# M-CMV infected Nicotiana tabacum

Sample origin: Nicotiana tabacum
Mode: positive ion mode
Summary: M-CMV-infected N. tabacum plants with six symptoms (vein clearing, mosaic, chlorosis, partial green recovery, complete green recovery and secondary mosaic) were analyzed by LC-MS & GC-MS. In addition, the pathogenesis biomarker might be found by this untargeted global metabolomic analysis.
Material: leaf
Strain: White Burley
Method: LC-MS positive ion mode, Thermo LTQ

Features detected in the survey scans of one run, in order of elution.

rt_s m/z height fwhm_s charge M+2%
222 350.3 3.3e4 3 - -
222 686.3 2.1e4 3 - -
222 377.2 1.8e4 2 - -
222 434.3 1.5e4 2 - -
222 146.1 1.4e4 24 - -
222 162.0 4.1e4 3 - -
222 309.1 2.6e4 4 - -
222 386.4 2.1e4 5 - -
222 318.1 1.6e4 7 - -
223 306.4 7.2e4 3 1 -
223 236.1 6.2e4 2 - -
223 534.3 2.1e4 2 - -
223 471.5 1.9e4 16 - -
223 326.3 2.3e4 2 - -
223 659.3 2.3e4 2 - -
223 145.1 2.1e4 15 - -
223 459.5 1.9e4 8 - -
223 426.2 1.8e4 4 - -
223 511.6 1.4e4 2 - -
224 468.4 3.0e4 2 - -
224 469.4 1.9e4 3 - -
224 334.4 2.0e4 4 - -
224 387.5 1.7e4 6 - -
225 360.1 3.2e4 2 - -
225 276.2 1.9e4 3 - -
225 393.4 7.3e4 2 1 -
225 388.0 4.7e4 2 1 -
225 142.1 1.6e4 1 - -
226 270.2 6.3e4 2 1 -
226 284.5 2.7e4 3 - -
226 472.4 1.8e4 4 - -
226 275.3 1.6e4 3 - -
226 387.2 1.4e4 2 - -
226 176.1 3.8e4 3 - -
226 401.5 3.8e4 3 - -
226 350.4 3.8e4 3 1 -
226 838.6 3.6e4 3 - -
226 241.2 2.2e4 3 - -
226 861.6 2.2e4 2 - -
226 862.6 2.0e4 2 1 -
226 239.2 2.0e4 14 - -
226 918.9 1.4e4 4 - -
227 236.1 6.2e4 3 - -
227 105.2 4.6e4 9 - -
227 345.4 1.7e4 3 - -
227 331.3 1.7e4 5 - -
227 759.7 1.4e4 9 1 -
227 555.5 1.3e4 14 - -
227 192.1 2.4e4 3 - -
227 84.0 2.3e4 60 - -
227 544.5 2.1e4 5 1 -
227 520.5 2.1e4 2 - -
227 545.6 1.8e4 5 - -
228 521.4 5.2e4 3 - -
228 451.3 2.1e4 2 - -
228 362.2 2.0e4 3 - -
229 225.1 5.0e4 3 - -
229 295.3 3.5e4 7 - -
229 160.2 3.4e4 3 - -
229 226.1 2.2e4 4 - -
229 245.3 1.5e4 7 - -
229 348.3 1.5e4 6 - -
229 190.0 6.8e4 3 - -
229 493.4 4.8e4 2 1 -
229 492.4 3.9e4 2 - -
229 262.2 2.0e4 3 - -
229 408.4 1.6e4 3 - -
229 450.5 1.4e4 7 - -
229 385.4 1.4e4 6 - -
229 540.4 1.4e4 8 - -
229 423.5 3.3e4 2 1 -
229 173.1 3.1e4 4 - -
229 856.2 2.7e4 2 1 -
229 315.3 2.5e4 6 - -
229 283.3 2.4e4 4 - -
229 140.1 1.3e4 4 - -
229 926.2 1.3e4 2 - -
230 172.1 6.8e4 2 - -
230 299.1 6.0e4 2 - -
230 168.0 5.3e4 3 - -
230 244.2 3.8e4 3 - -
230 312.9 2.9e4 2 - -
230 300.1 2.5e4 4 - -
230 390.6 2.0e4 4 - -
230 491.8 1.6e4 3 - -
230 149.2 4.7e4 3 - -
230 246.2 1.8e4 4 - -
230 273.3 1.5e4 15 - -
231 185.1 5.1e4 9 - -
231 251.2 2.8e4 2 - -
231 188.1 3.2e4 21 - -
231 346.3 2.7e4 2 - -
231 345.3 2.4e4 3 - -
231 268.2 2.1e4 2 - -
231 253.2 1.7e4 6 - -
231 263.2 1.6e4 6 - -
231 384.4 1.6e4 3 - -
231 257.3 1.3e4 5 - -
232 377.2 6.4e4 2 - -
232 319.1 4.8e4 2 - -
232 258.0 4.5e4 3 - -
232 379.2 4.4e4 2 1 -
232 376.4 4.0e4 3 - -
232 259.2 3.9e4 2 - -
232 383.3 3.1e4 2 - -
232 361.3 2.2e4 2 - -
232 382.4 2.1e4 2 - -
232 266.2 1.9e4 5 - -
232 406.4 1.7e4 2 - -
232 533.7 1.7e4 5 - -
232 381.3 1.5e4 6 - -
232 788.5 1.4e4 10 - -
232 341.3 1.3e4 10 - -
232 314.3 2.5e4 4 - -
232 530.5 1.6e4 4 - -
232 519.9 1.4e4 5 - -
232 445.4 2.7e4 2 1 -
232 666.0 1.4e4 3 - -
232 582.2 1.4e4 4 - -
232 553.6 1.4e4 2 - -
232 306.4 1.3e4 5 - -
233 298.3 2.3e4 2 - -
233 398.4 2.0e4 3 - -
233 397.4 1.9e4 2 - -
233 839.6 1.4e4 4 - -
233 474.3 4.5e4 3 - -
233 218.1 4.1e4 4 - -
233 821.1 3.1e4 3 1 -
233 837.9 2.9e4 2 - -
234 823.2 4.1e4 2 - -
234 313.2 3.0e4 2 - -
234 554.5 2.3e4 3 - -
234 824.5 2.0e4 3 - -
234 518.2 1.8e4 4 - -
234 336.5 1.5e4 3 - -
234 531.5 1.4e4 2 - -
234 479.3 5.4e4 2 1 -
234 788.2 1.8e4 2 1 -
234 501.3 1.4e4 2 - -
234 512.3 1.4e4 4 - -
235 395.4 3.7e4 2 - -
235 232.0 3.1e4 6 - -
235 956.2 2.9e4 2 1 -
235 620.0 1.8e4 2 - -
235 373.1 4.5e4 2 1 -
235 250.1 3.3e4 2 - -
235 449.5 2.8e4 6 - -
235 125.0 1.6e4 13 - -
235 453.3 1.4e4 14 - -
235 389.4 5.5e4 2 1 -
235 467.4 2.9e4 2 - -
235 193.2 2.6e4 3 - -
235 92.2 2.1e4 10 - -
236 388.2 1.6e4 9 - -
236 519.3 1.5e4 5 - -
237 362.2 2.9e4 3 - -
237 104.0 2.7e4 40 - -
237 363.3 2.0e4 3 - -
237 357.3 2.2e4 2 - -
237 476.6 2.1e4 3 - -
237 477.4 1.4e4 2 - -
237 603.5 1.4e4 8 - -
238 356.4 3.2e4 2 - -
238 333.3 3.1e4 2 - -
238 355.3 2.8e4 3 - -
238 351.1 2.4e4 1 - -
238 334.3 1.8e4 2 - -
238 358.3 1.5e4 6 - -
238 189.1 6.3e4 2 - -
238 489.3 3.3e4 2 1 -
238 293.3 3.0e4 3 - -
238 306.1 2.7e4 3 - -
238 308.4 2.3e4 3 - -
238 340.5 1.7e4 6 - -
238 448.2 1.6e4 2 - -
238 452.3 1.6e4 2 - -
238 421.3 1.5e4 2 - -
238 430.4 1.4e4 4 - -
238 450.1 1.4e4 3 - -
238 482.4 1.3e4 12 - -
238 169.1 5.7e4 24 - -
238 295.9 4.5e4 11 - -
238 463.5 4.4e4 4 - -
238 238.2 3.7e4 2 - -
238 524.5 2.6e4 3 1 -
238 464.4 2.4e4 5 1 -
238 462.1 1.5e4 3 - -
239 218.1 4.5e4 4 - -
239 338.3 2.3e4 2 - -
239 442.6 2.1e4 6 - -
239 405.3 1.3e4 6 - -
239 326.3 3.9e4 3 1 -
239 604.3 3.4e4 3 - -
239 213.1 3.4e4 4 - -
239 442.4 1.8e4 5 - -
239 520.3 1.8e4 3 - -
239 454.3 1.7e4 4 - -
239 497.2 1.6e4 2 - -
239 496.4 1.5e4 3 - -
239 377.4 1.3e4 9 - -
